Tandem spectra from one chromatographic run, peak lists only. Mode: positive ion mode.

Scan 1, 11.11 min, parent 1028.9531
Big peaks, > 20 %: 1028.9524 | Mid-size peaks, 5–20 %: 88.1136 | Small peaks, ≤ 5 %: 100.1142,927.8226,772.7767

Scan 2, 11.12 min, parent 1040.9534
Big peaks, > 20 %: 1040.9597 | Mid-size peaks, 5–20 %: 784.7536,758.7377,760.7534 | Small peaks, ≤ 5 %: 786.7560,100.1127,522.5209,939.8356,520.4921,955.7897,955.8495,502.4879,812.7764,540.5330,741.6488,802.7719,756.7279,264.2671,540.5090,980.7869,266.2836,504.5091,778.7526,786.8181

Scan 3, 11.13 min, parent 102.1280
Big peaks, > 20 %: 102.1298,60.0847,60.0481 | Mid-size peaks, 5–20 %: 58.0689 | Small peaks, ≤ 5 %: 74.0995,72.0826,57.0719

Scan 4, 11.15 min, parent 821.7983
Big peaks, > 20 %: 565.5546,548.4744,576.5056,522.4579,550.4899,547.4769,524.4800,521.4520,523.4719,549.4885,575.5010 | Mid-size peaks, 5–20 %: 604.5408,551.5063,519.4396,578.5246,804.6947,537.5185,603.5499,593.5983 | Small peaks, ≤ 5 %: 520.4451,474.3363,577.5078,604.5159,578.5053,537.5433,575.5541,786.6942

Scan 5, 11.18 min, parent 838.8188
Big peaks, > 20 %: 565.5493,838.8168 | Mid-size peaks, 5–20 %: 593.5846,551.5024,821.7921,537.5212 | Small peaks, ≤ 5 %: 761.4976,773.5606,791.5584,579.5325,564.4944,621.6287,539.4853

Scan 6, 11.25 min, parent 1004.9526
Big peaks, > 20 %: 1004.9496 | Mid-size peaks, 5–20 %: 88.1133 | Small peaks, ≤ 5 %: 944.8824

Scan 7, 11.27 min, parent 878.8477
Big peaks, > 20 %: 579.5276,605.5455,577.5172,578.5201,604.5326 | Mid-size peaks, 5–20 %: 603.5302,591.5634,861.8137 | Small peaks, ≤ 5 %: 580.5317,576.5051,581.5333

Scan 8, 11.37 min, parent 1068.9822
Big peaks, > 20 %: 1068.9822 | Mid-size peaks, 5–20 %: 983.8566,786.7587 | Small peaks, ≤ 5 %: 812.7684,784.7686,100.1149,1015.7953,786.7880,602.5164,1008.7989,1039.3854,967.8229,784.7442,688.6319,728.6917,687.6284,601.5215,1030.8438

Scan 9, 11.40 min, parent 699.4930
Big peaks, > 20 %: 699.4908,601.5125 | Mid-size peaks, 5–20 %: 579.5360 | Small peaks, ≤ 5 %: 639.1617,522.1259,522.1517,120.9638

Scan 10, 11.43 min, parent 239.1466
Big peaks, > 20 %: 239.1470 | Mid-size peaks, 5–20 %: 197.0930,163.0741,89.0596,84.0846,180.9833 | Small peaks, ≤ 5 %: 133.0879,127.0503,105.0359

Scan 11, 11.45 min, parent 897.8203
Big peaks, > 20 %: 897.8114 | Mid-size peaks, 5–20 %: 600.5071 | Small peaks, ≤ 5 %: 599.5009,598.4887,601.5203,880.7469,597.4863,602.5140,758.7598,575.4979,880.7204,576.5030,624.5859,337.2737

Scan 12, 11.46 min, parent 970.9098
Big peaks, > 20 %: 671.6288,673.6438,953.8845 | Mid-size peaks, 5–20 %: 601.5181,699.6644 | Small peaks, ≤ 5 %: 603.5430,697.6424,669.6230,603.5247,645.6121,88.1129,685.6296

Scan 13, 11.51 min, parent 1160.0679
Big peaks, > 20 %: 1160.0569 | Mid-size peaks, 5–20 %: 603.5339,604.5367,886.7933,577.5173,578.5200,602.5179,606.5502,601.5176,605.5501,858.7632 | Small peaks, ≤ 5 %: 860.7786,1143.0402,575.5074,885.7855,576.5046,579.5336,580.5402,857.7621,859.7626,868.7726,630.5410,1142.8895,607.5702,859.7923,630.5649,1142.8457

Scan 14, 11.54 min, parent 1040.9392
Big peaks, > 20 %: 1040.9518 | Mid-size peaks, 5–20 %: 741.6715,743.6877,713.6398,629.5491 | Small peaks, ≤ 5 %: 601.5157,657.5786,685.6132,1023.9149,715.6601,603.5356,718.6643,1023.9567,599.5043,719.6937,687.6268,711.6365,631.5703,967.8526,967.8800,659.6018,626.5218,631.5443,717.6877,739.6425,1023.9402,655.5588,882.7592,715.6340

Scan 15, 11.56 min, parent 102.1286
Big peaks, > 20 %: 102.1290,60.0841,60.0472 | Mid-size peaks, 5–20 %: 58.0673,74.0989 | Small peaks, ≤ 5 %: 72.0828

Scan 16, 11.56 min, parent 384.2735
Big peaks, > 20 %: 384.2695,255.1192 | Mid-size peaks, 5–20 %: 227.1230,165.0907,73.0332,57.0737 | Small peaks, ≤ 5 %: 88.1138,367.2606,121.0620,89.0623,209.1203

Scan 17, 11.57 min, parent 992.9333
Big peaks, > 20 %: 992.9305,907.7657 | Mid-size peaks, 5–20 %: 691.6483,689.6351,693.6545,692.6401,606.5468,910.7974,605.5341,605.5558,692.6635 | Small peaks, ≤ 5 %: 690.6462,607.5435,603.5386,662.6053,694.6774,604.5314,603.5212,577.4967,694.6601,932.7425,687.6458,988.8967,604.5562,907.8392,578.5256,575.4963,687.6125,989.7513,719.6729,719.6985,692.6859,635.5615,580.5269,579.5275,715.6393

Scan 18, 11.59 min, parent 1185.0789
Big peaks, > 20 %: 1185.0660,601.5161 | Mid-size peaks, 5–20 %: 885.7866,603.5337,605.5491,883.7660 | Small peaks, ≤ 5 %: 911.8081,599.5051,893.8069,631.5604,911.7670,1168.0052,633.5533,629.5570,633.5710,573.4919,575.4941,627.5012,341.3016,601.4709,1168.0978,887.8019,855.7028,577.5291,867.7595,263.2448,627.5259,913.8304,857.7468,339.2931,629.5356

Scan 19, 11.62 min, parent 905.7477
Big peaks, > 20 %: 905.7526 | Mid-size peaks, 5–20 %: 606.5513,604.5349,605.5473 | Small peaks, ≤ 5 %: 603.5334,623.4993,632.5642,625.5080,578.5169,601.5134,888.8056

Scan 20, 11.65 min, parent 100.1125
Big peaks, > 20 %: 55.0577,100.1138,83.0871 | Mid-size peaks, 5–20 %: 58.0687 | Small peaks, ≤ 5 %: 53.0473,85.0906

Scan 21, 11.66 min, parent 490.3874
Big peaks, > 20 %: 490.3874,100.1116 | Mid-size peaks, 5–20 %: 88.1086,317.1068,455.3362 | Small peaks, ≤ 5 %: 149.0198,318.1129,83.0880,88.1150

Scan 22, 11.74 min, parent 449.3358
Big peaks, > 20 %: 449.3365,59.0629 | Mid-size peaks, 5–20 %: 362.2258,337.1689 | Small peaks, ≤ 5 %: 88.1093,366.2218,337.1573,328.9612,102.1327

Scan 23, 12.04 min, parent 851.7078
Big peaks, > 20 %: 851.7062,578.5204 | Mid-size peaks, 5–20 %: 577.5165,552.5059,551.5010 | Small peaks, ≤ 5 %: 550.4869,606.5468,549.4875,764.6118,816.6578,579.5279,580.5339,569.4478,800.6390,576.5085,571.4636,575.5016

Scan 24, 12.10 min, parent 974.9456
Big peaks, > 20 %: 675.6628,974.9360 | Mid-size peaks, 5–20 %: 677.6790,603.5334,957.9113 | Small peaks, ≤ 5 %: 589.5499,673.6476,701.6757,689.6387,88.1128,703.7020,905.7422,687.6260,957.9468

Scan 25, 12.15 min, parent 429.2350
Big peaks, > 20 %: 429.2395 | Mid-size peaks, 5–20 %: 300.1604,272.1609,102.1285,368.9780 | Small peaks, ≤ 5 %: 165.0867,88.1136,103.1322,264.9914,234.1900,165.0960,308.9518,272.1736,368.9455

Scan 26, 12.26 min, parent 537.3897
Big peaks, > 20 %: 537.3923 | Mid-size peaks, 5–20 %: 282.0531,281.0536,477.2035 | Small peaks, ≤ 5 %: 416.0351,459.1996,329.2456,477.1139,148.0665,504.1109,520.1345,450.2668,504.1326,416.0653,353.2207,342.0186,147.0644,326.9593,520.1145,147.0771,477.1509,459.1756,369.2141,367.2073,519.1734,477.2758

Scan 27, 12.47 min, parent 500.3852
Big peaks, > 20 %: 102.1297,88.1143,374.9685,415.1523,465.2806,465.3016,483.3038 | Mid-size peaks, 5–20 %: 210.9901,315.1774,415.1110,396.0227,483.3690,465.1062,74.0981,440.2293,175.1471,109.1014,483.3457,465.4152,413.2554

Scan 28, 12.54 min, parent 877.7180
Big peaks, > 20 %: 877.7245,578.5204,577.5169,604.5370,603.5314 | Small peaks, ≤ 5 %: 576.5040,580.5362,579.5264,860.7776,575.4999,265.2521

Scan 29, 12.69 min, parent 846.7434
Big peaks, > 20 %: 846.7514,549.4871 | Mid-size peaks, 5–20 %: 547.4710,575.5024,573.4855,601.5170 | Small peaks, ≤ 5 %: 829.7208,603.5340,661.6133,577.5098,551.4951,263.2381

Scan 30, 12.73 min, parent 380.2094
Big peaks, > 20 %: 102.1286,279.0938,259.9401,88.1143 | Mid-size peaks, 5–20 %: 301.8674,319.8736,201.0413,319.9969,319.8909 | Small peaks, ≤ 5 %: 185.1525,225.9194,195.1216,363.3094

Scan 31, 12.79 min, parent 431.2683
Big peaks, > 20 %: 378.9183,348.9961,102.1301,326.9306,370.9326,396.9347,370.9773 | Mid-size peaks, 5–20 %: 371.1590,88.1131,387.0050,413.9564,103.1297 | Small peaks, ≤ 5 %: 311.0204,203.0541,156.9859

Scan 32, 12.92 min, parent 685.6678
Big peaks, > 20 %: 468.4149,649.1175,440.3686,123.1156,411.3541,295.1068,467.3898,440.3833,581.5500,102.1348 | Mid-size peaks, 5–20 %: 467.4157,439.4066,342.0114,587.4927,468.4327,439.3815,468.1096,439.3685,412.3480

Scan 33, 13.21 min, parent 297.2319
Big peaks, > 20 %: 297.2295,210.1608,255.1259,196.1459,280.1466 | Mid-size peaks, 5–20 %: 281.0545,149.0255,255.1564,237.0105,168.1105,278.8936,237.0007,210.1678,143.1193,105.0292,84.0821 | Small peaks, ≤ 5 %: 255.2195,237.0366,214.1551,116.9297,88.1149

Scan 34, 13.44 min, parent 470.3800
Big peaks, > 20 %: 470.3841,88.1130 | Mid-size peaks, 5–20 %: 393.2471,410.1553 | Small peaks, ≤ 5 %: 426.1760,453.3302,409.9852,385.1969,289.9052,453.4279,409.9724,349.9730,143.1116,102.1264,100.1139,385.1769,102.1327,73.0340

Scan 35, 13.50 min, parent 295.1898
Big peaks, > 20 %: 221.1191,234.9022,175.0037,212.1387,253.1607,174.0058,114.9539,239.1239,222.1209,216.8864,84.0831,174.9897,107.9684,253.1268,127.0883,201.0433,194.1281 | Mid-size peaks, 5–20 %: 162.1010,133.9843,88.1108,131.9584,113.9505,277.2143,236.1334,193.1225

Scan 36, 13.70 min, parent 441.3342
Big peaks, > 20 %: 380.9558,261.0223,88.1133,182.9991,321.0494,102.1277,59.0664,362.9950 | Mid-size peaks, 5–20 %: 158.9952,103.1329,381.1735,243.0229,424.2399,424.2574,381.0784,336.9724,259.9428 | Small peaks, ≤ 5 %: 170.9961

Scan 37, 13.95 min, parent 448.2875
Big peaks, > 20 %: 448.2872,88.1134,378.9088 | Mid-size peaks, 5–20 %: 327.9632,388.0251,366.1071,343.9724,413.9489 | Small peaks, ≤ 5 %: 102.1255,98.9836

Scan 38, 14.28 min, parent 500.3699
Big peaks, > 20 %: 102.1283,374.9725,88.1124

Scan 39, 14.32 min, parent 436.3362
Big peaks, > 20 %: 436.3399,391.2849,149.0234,271.9727 | Mid-size peaks, 5–20 %: 263.0449,88.1122,102.1258,419.3191,376.0171,348.0380 | Small peaks, ≤ 5 %: 205.0110,213.9323

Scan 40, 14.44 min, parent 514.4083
Big peaks, > 20 %: 514.4103,88.1145 | Mid-size peaks, 5–20 %: 413.2712 | Small peaks, ≤ 5 %: 102.1291

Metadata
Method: QTOF positive mode
Run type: pooled QC
Study: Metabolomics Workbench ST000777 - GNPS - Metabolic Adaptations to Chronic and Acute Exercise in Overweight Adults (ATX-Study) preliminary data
